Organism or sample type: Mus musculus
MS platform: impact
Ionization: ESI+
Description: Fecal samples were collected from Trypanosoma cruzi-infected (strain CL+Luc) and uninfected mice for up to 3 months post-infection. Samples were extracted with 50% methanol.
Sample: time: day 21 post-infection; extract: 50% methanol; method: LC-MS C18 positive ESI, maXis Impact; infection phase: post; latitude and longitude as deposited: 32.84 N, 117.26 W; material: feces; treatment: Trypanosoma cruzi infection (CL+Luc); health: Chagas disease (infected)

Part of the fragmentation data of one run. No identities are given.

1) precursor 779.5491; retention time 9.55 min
99.0859:11 117.0964:21 157.1266:13 175.1375:17 233.1774:10 402.2621:13 431.2854:10 438.2908:16 447.2914:11 505.3355:11 518.3463:10 679.4603:11 737.5028:10 779.5391:100

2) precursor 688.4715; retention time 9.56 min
89.0651:15 99.0856:18 115.0806:14 117.0958:40 133.0913:23 175.1367:31 447.2913:16 684.9612:60 685.2140:95 685.4613:100 685.7144:62 685.9653:24 686.1108:14 686.4711:14

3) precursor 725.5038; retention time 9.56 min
87.0497:100 99.0859:38 117.0966:93 157.1281:38 175.1367:57 233.1789:43 447.2952:27 663.1246:32 684.9616:28 703.1337:30 721.7979:39 722.1302:65 722.4647:49 722.7983:29

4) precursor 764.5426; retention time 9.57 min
117.0960:100 175.1369:84 389.2535:53 409.2688:63 438.2915:64 447.2938:68 467.3126:87 496.3313:66 505.3320:52 525.3513:67 563.3762:63 621.4206:61 679.4605:56 737.5036:69

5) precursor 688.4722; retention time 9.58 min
81.0367:14 99.0865:15 117.0951:34 175.1381:30 389.2531:18 447.2961:21 505.3398:17 563.3784:16 684.9652:50 685.2156:100 685.4626:76 685.7156:49 685.9646:25 686.2170:14

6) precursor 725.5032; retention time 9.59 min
87.0495:92 99.0871:43 115.0812:43 117.0956:100 175.1379:57 233.1789:30 447.2901:28 673.4476:30 673.7843:32 685.4660:30 721.7963:40 722.1359:66 722.4761:68 722.8090:40

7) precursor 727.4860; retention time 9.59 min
87.0499:100 99.0858:27 117.0963:50 157.1271:29 175.1372:40 389.2508:34 447.2973:24 673.4625:30 673.7799:38 684.9637:30 685.2070:32 702.8033:30 703.1315:31 725.7786:45

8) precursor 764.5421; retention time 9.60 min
117.0961:100 175.1369:78 233.1787:56 380.2485:47 389.2538:58 409.2694:68 438.2927:75 447.2943:71 467.3113:86 496.3326:71 505.3364:75 525.3519:51 679.4602:51 737.5024:57

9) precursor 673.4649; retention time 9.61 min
87.0497:42 99.0860:53 108.0913:39 115.0808:57 117.0956:93 133.0908:57 175.1378:100 233.1777:48 389.2515:54 447.2944:73 505.3356:58 563.3705:38 670.4501:61 670.7012:43

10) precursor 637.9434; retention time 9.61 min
117.0953:23 157.1269:14 175.1371:15 233.1786:12 389.2536:16 447.2932:14 496.3342:17 525.3559:13 563.3699:14 634.4152:58 634.7562:41 635.0865:23 635.4182:16 637.9354:100

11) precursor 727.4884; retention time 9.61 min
87.0491:100 115.0802:33 117.0951:79 157.1271:38 175.1378:72 563.3765:36 667.7941:41 673.4565:49 673.7858:71 674.1238:43 685.2104:41 685.4647:43 707.4714:32 725.7737:39

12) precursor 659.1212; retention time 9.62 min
99.0855:50 108.0914:44 117.0959:100 133.0895:58 157.1266:53 175.1368:87 177.1152:37 233.1792:52 389.2538:39 447.2970:63 454.2858:35 505.3380:37 563.3737:46 656.4235:49

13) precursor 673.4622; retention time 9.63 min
87.0507:52 99.0857:60 115.0800:39 117.0957:100 157.1261:42 175.1367:63 233.1792:35 331.2064:32 389.2517:65 447.2956:66 505.3291:73 563.3790:41 621.4181:38 670.4349:58

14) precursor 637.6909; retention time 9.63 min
87.0491:13 115.0788:12 117.0953:24 133.0910:12 175.1366:13 389.2513:11 409.2677:12 438.2921:12 447.2949:15 496.3258:17 505.3359:15 634.4205:29 634.7520:29 637.6827:100

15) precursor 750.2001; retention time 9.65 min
87.0494:44 99.0853:30 108.0909:38 115.0803:48 117.0959:100 157.1268:46 175.1382:90 233.1785:50 447.2979:32 563.3759:31 621.4178:30 746.4907:76 746.8238:88 747.1588:50

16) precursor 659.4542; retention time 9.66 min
87.0504:30 115.0789:34 117.0953:100 133.0896:40 157.1261:32 175.1376:60 233.1775:36 367.2227:31 389.2526:68 425.2651:33 447.2935:67 505.3347:64 563.3743:42 621.4192:46

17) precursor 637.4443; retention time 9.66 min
117.0958:100 157.1279:58 175.1369:52 380.2505:38 389.2520:53 447.2928:75 467.3136:59 496.3328:54 497.3266:41 505.3377:43 621.4211:41 634.0841:57 634.4136:100 634.7522:53

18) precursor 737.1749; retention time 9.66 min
99.0867:48 115.0798:50 117.0966:88 133.0902:41 157.1271:59 175.1386:100 233.1776:61 447.2932:42 505.3386:42 695.9664:53 696.2236:50 696.4646:58 734.1337:33 735.4525:68

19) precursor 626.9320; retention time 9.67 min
108.0912:26 115.0810:29 117.0963:55 175.1370:51 177.1167:23 389.2486:30 391.2309:30 447.2914:29 621.4110:22 624.0358:23 624.7465:32 625.0825:25 625.4078:29 626.9258:100

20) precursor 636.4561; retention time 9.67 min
117.0957:61 133.0900:55 175.1368:38 233.1786:34 389.2527:42 409.2722:43 438.2901:35 447.2934:55 496.3327:40 505.3352:42 555.3746:33 621.4171:38 634.0843:59 634.4145:100

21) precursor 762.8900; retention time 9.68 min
117.0962:57 175.1368:53 409.2689:50 438.2901:62 447.2943:52 467.3109:64 496.3314:47 505.3366:50 525.3533:50 563.3779:43 679.4600:54 737.5002:54 760.8304:87 761.1640:100

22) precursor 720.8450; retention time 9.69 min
87.0495:37 115.0798:37 117.0957:100 157.1276:50 175.1367:65 668.4323:35 717.1354:41 717.4737:42 717.8049:51 717.9895:45 718.1360:48 718.2314:75 718.4810:73 718.7395:35

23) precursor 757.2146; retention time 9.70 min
87.0496:53 117.0960:100 175.1368:73 380.2498:51 389.2526:52 438.2903:69 447.2953:66 467.3126:69 496.3317:66 505.3344:77 563.3774:60 621.4193:54 679.4617:64 737.4996:62

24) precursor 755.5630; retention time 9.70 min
87.0501:58 117.0958:58 175.1373:71 233.1781:43 409.2698:55 438.2895:60 447.2952:57 467.3127:56 496.3304:45 505.3357:43 751.8307:89 752.1649:100 752.4990:72 753.4855:41

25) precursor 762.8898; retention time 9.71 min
117.0958:97 175.1375:87 389.2522:80 409.2697:75 438.2913:100 447.2962:84 467.3123:93 496.3311:75 505.3353:75 525.3528:83 621.4183:75 679.4604:71 737.5017:88 761.1640:99

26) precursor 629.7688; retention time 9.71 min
87.0512:22 99.0856:24 117.0955:38 175.1374:34 389.2531:24 447.2957:46 505.3384:32 621.4163:29 626.4244:52 626.6744:100 626.9250:83 627.1765:53 627.9086:73 628.1613:83

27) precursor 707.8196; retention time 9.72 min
87.0508:36 99.0856:53 108.0912:35 115.0796:55 117.0957:100 133.0909:34 157.1280:45 175.1369:56 439.2814:40 447.2931:59 505.3333:33 549.3590:36 563.3778:45 705.4597:36

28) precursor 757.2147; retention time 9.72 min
117.0954:98 157.1265:59 175.1373:90 233.1780:63 389.2522:67 409.2704:70 438.2906:73 447.2953:100 467.3101:81 505.3369:77 563.3796:69 621.4179:64 679.4597:66 737.5026:66

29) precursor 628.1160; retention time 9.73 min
108.0926:19 117.0960:57 157.1258:20 175.1372:35 233.1791:23 380.2509:19 389.2524:32 447.2934:38 467.3078:21 496.3281:22 505.3355:31 563.3768:36 621.4170:27 626.4272:100

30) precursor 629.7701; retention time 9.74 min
117.0958:39 175.1385:22 389.2528:22 447.2928:28 468.3030:18 505.3301:30 563.3771:18 621.4206:18 626.4255:77 626.6761:100 626.9272:84 627.1744:29 627.9102:28 628.1620:29
